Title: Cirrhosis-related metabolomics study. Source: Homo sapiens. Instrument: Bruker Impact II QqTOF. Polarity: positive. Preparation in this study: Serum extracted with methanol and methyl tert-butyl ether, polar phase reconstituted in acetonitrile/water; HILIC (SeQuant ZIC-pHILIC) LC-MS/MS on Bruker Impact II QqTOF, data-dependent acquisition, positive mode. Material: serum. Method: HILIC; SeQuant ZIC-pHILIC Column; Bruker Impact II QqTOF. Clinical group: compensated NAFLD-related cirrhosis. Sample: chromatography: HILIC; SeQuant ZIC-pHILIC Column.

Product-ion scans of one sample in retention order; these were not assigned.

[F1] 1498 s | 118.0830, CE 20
mz,intensity
118.0861,100

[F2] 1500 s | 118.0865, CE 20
mz,intensity
118.0872,100

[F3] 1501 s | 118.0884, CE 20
mz,intensity
118.0870,100

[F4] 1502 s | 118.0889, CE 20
mz,intensity
118.0873,100

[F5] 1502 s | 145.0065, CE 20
mz,intensity
83.0212,100

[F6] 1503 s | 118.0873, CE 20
mz,intensity
118.0859,100

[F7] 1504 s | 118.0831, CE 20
mz,intensity
118.0868,100

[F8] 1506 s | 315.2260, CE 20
mz,intensity
315.2318,100

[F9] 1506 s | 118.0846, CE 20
mz,intensity
118.0860,100

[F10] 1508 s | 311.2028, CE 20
mz,intensity
311.2003,100

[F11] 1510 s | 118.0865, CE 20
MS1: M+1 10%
mz,intensity
118.0862,100

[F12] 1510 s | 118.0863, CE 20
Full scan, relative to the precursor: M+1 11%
mz,intensity
118.0875,100

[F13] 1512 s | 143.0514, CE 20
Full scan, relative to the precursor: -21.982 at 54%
mz,intensity
83.0215,100

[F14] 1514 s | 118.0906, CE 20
mz,intensity
118.0859,100

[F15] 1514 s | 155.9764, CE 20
mz,intensity
98.9752,100

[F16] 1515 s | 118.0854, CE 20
mz,intensity
118.0868,100

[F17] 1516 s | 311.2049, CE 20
mz,intensity
311.1990,100

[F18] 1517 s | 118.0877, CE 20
mz,intensity
72.0811,45
118.0865,100

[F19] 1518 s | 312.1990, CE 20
mz,intensity
311.2009,100

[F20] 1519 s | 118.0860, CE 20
mz,intensity
118.0863,100

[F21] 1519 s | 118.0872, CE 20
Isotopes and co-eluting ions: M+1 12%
mz,intensity
118.0862,100

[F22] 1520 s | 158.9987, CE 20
mz,intensity
98.9754,100

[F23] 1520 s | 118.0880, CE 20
mz,intensity
118.0854,100

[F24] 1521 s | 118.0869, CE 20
mz,intensity
118.0865,100

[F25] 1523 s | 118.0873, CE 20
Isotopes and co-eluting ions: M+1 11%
mz,intensity
118.0873,100

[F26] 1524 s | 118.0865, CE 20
mz,intensity
118.0864,100

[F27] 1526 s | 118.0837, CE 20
mz,intensity
118.0862,100

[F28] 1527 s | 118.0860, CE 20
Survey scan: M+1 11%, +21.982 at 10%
mz,intensity
118.0867,100

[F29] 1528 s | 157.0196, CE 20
mz,intensity
98.9751,100

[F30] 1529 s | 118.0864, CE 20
mz,intensity
118.0877,100

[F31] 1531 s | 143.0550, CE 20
mz,intensity
83.0215,100

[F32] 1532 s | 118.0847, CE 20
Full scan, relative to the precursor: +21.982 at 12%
mz,intensity
118.0858,100

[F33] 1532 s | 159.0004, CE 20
mz,intensity
98.9746,100

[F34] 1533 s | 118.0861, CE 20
mz,intensity
118.0868,100

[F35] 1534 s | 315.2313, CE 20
mz,intensity
315.2319,100

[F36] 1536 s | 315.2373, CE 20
mz,intensity
315.2312,100

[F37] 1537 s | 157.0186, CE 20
mz,intensity
98.9752,100

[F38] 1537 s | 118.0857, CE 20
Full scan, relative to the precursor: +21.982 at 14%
mz,intensity
118.0867,100

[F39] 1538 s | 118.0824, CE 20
mz,intensity
118.0865,100

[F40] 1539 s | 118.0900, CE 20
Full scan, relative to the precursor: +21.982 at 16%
mz,intensity
118.0862,100

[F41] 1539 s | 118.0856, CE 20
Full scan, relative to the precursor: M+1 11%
mz,intensity
118.0870,100

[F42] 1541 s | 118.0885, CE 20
mz,intensity
118.0854,100

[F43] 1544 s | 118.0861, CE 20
mz,intensity
118.0857,100

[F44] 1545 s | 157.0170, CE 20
mz,intensity
98.9752,100

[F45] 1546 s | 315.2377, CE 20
mz,intensity
315.2296,100

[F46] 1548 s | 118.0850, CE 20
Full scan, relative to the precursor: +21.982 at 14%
mz,intensity
118.0876,100

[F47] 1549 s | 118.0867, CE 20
mz,intensity
118.0871,100

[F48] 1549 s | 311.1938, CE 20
mz,intensity
311.2012,100

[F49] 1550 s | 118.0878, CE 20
mz,intensity
118.0861,100

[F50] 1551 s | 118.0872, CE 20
mz,intensity
118.0862,100

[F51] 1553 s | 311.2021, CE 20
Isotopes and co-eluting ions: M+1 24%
mz,intensity
311.1993,100

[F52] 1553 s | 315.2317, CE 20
mz,intensity
315.2304,100

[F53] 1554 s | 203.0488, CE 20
mz,intensity
101.0084,100

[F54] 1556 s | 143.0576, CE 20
mz,intensity
83.0215,100

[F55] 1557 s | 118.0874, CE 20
mz,intensity
118.0869,100

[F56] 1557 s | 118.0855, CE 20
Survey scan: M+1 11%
mz,intensity
118.0862,100

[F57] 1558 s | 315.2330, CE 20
mz,intensity
315.2334,100

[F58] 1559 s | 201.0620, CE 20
mz,intensity
101.0078,100
119.0177,77

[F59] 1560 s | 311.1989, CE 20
mz,intensity
311.2013,100

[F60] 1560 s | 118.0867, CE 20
mz,intensity
118.0863,100

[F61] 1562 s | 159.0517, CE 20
mz,intensity
98.9766,100

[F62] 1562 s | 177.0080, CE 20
mz,intensity
98.9744,100

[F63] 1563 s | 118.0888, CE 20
mz,intensity
118.0874,100

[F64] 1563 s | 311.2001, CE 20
mz,intensity
311.2003,100

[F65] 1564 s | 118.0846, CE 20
mz,intensity
118.0873,100

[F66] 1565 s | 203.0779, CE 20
mz,intensity
119.0186,100

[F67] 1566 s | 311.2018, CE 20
mz,intensity
311.1993,100

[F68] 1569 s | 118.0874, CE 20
mz,intensity
118.0862,100

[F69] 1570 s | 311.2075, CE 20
mz,intensity
311.1981,100

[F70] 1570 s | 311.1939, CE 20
mz,intensity
311.1988,100

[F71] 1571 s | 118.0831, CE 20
mz,intensity
118.0865,100

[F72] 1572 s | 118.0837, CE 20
mz,intensity
118.0861,100

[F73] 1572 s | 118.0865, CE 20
mz,intensity
118.0872,100

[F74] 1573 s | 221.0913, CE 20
mz,intensity
98.9749,100

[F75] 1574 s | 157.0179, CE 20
mz,intensity
98.9754,100

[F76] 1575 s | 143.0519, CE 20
mz,intensity
83.0209,100

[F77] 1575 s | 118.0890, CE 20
mz,intensity
118.0855,100

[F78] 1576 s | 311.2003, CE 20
mz,intensity
311.2008,100

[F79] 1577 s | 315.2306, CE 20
mz,intensity
315.2321,100

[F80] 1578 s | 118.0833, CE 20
mz,intensity
118.0873,100

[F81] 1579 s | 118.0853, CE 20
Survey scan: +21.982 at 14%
mz,intensity
118.0862,100

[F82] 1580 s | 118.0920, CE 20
mz,intensity
118.0870,100

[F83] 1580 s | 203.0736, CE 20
mz,intensity
101.0075,74
119.0194,100

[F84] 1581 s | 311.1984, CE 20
mz,intensity
311.2000,100

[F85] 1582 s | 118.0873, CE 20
mz,intensity
118.0863,100

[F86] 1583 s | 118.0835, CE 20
mz,intensity
118.0872,100

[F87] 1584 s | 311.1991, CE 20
mz,intensity
311.1989,100

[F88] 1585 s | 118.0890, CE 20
mz,intensity
118.0864,100

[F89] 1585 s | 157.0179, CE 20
mz,intensity
98.9759,100

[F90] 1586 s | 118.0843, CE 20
mz,intensity
118.0863,100

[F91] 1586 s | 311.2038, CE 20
mz,intensity
311.1999,100
